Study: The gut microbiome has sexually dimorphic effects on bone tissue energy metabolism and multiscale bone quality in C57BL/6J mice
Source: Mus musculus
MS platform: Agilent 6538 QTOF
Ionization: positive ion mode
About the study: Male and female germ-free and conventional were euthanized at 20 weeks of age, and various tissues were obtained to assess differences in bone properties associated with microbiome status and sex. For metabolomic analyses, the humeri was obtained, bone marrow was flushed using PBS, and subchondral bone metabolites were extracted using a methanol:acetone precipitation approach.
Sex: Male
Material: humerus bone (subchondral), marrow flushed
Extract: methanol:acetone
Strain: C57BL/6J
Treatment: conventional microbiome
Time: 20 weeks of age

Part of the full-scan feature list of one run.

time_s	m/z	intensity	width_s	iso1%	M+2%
697	111.965	9.2e2	23	-	-
697	124.183	8.0e2	11	-	-
698	111.943	3.0e3	15	-	-
698	113.939	1.5e3	16	-	-
699	184.883	4.4e3	281	-	-
699	140.915	1.7e3	37	-	-
699	241.877	1.7e3	50	-	-
699	102.937	1.6e3	18	-	-
699	1243.950	9.5e2	12	-	-
701	301.134	1.6e3	26	-	-
701	152.901	1.5e3	41	-	-
702	137.106	3.7e3	41	-	-
702	305.154	1.4e3	7	-	-
702	112.109	1.2e3	20	-	-
703	100.074	1.0e3	7	-	-
705	120.968	2.7e3	23	-	-
705	100.928	2.5e3	30	-	-
705	102.123	1.9e3	14	-	-
705	175.915	1.2e3	12	-	-
706	222.895	1.1e3	8	-	-
706	107.070	1.1e3	12	-	-
707	197.910	1.6e3	29	-	-
709	126.961	2.5e3	31	-	-
709	130.155	1.8e3	5	-	-
709	226.152	1.2e3	30	-	-
709	246.857	1.0e3	15	-	-
710	285.276	2.0e3	46	-	-
710	256.902	1.1e3	48	-	-
710	221.874	1.1e3	12	-	-
710	102.940	1.1e3	11	-	-
710	193.159	8.8e2	12	-	-
712	305.148	1.8e3	19	-	-
712	133.924	1.4e3	7	-	-
712	136.069	1.1e3	11	-	-
713	220.932	1.5e3	23	-	-
714	172.861	1.2e3	12	-	-
714	132.899	1.2e3	41	-	-
717	121.086	1.6e3	76	-	-
720	128.948	1.6e3	25	-	-
721	120.968	2.8e3	5	-	-
721	139.117	1.1e3	8	-	-
724	125.960	1.5e3	25	-	-
724	226.158	1.3e3	16	-	-
724	114.088	1.3e3	23	-	-
725	161.977	1.9e3	86	-	-
725	158.959	1.6e3	25	-	-
727	546.295	1.9e3	7	-	-
727	295.188	1.3e3	34	-	-
728	139.100	1.9e3	26	-	-
728	305.154	1.9e3	35	-	-
728	100.074	1.3e3	33	-	-
728	161.106	1.1e3	33	-	-
728	152.901	1.0e3	11	-	-
729	120.964	3.1e3	41	-	-
729	141.953	2.2e3	50	-	-
731	285.276	1.7e3	16	-	-
731	113.939	1.6e3	18	-	-
732	214.915	4.0e3	129	-	-
732	112.046	8.1e2	10	-	-
733	217.097	4.1e3	11	-	-
733	140.915	1.4e3	19	-	-
733	220.932	1.4e3	41	-	-
735	262.918	1.3e3	78	-	-
735	265.881	1.1e3	11	-	-
736	114.955	2.7e3	30	-	-
736	131.999	1.7e3	22	-	-
736	132.099	1.3e3	12	-	-
736	133.964	8.1e2	16	-	-
737	137.106	3.2e3	37	-	-
737	112.976	8.6e2	12	-	-
739	204.884	1.4e3	31	-	-
739	141.933	9.7e2	19	-	-
740	217.103	3.5e3	12	-	-
740	178.884	1.1e3	15	-	-
740	126.089	9.3e2	16	-	-
742	158.959	2.1e3	53	-	-
742	112.109	1.8e3	22	-	-
742	285.271	1.7e3	27	-	-
743	105.940	1.4e3	15	-	-
743	201.883	1.3e3	48	-	-
744	137.962	3.2e3	97	-	-
744	175.915	1.0e3	11	-	-
744	172.856	9.8e2	16	-	-
746	121.086	1.4e3	35	-	-
746	134.891	1.2e3	19	-	-
747	109.073	2.0e3	7	-	-
747	200.852	1.4e3	40	-	-
747	214.141	1.4e3	11	-	-
748	220.875	1.2e3	11	-	-
750	245.095	1.5e3	106	-	-
751	102.053	2.0e3	20	-	-
751	305.148	1.6e3	11	-	-
751	572.708	1.5e3	10	-	-
751	160.176	1.5e3	8	-	-
751	128.948	1.2e3	19	-	-
751	1521.948	9.0e2	38	-	-
751	193.991	8.6e2	7	-	-
752	132.071	1.3e3	10	-	-
752	130.155	1.3e3	12	-	-
752	152.901	7.4e2	14	-	-
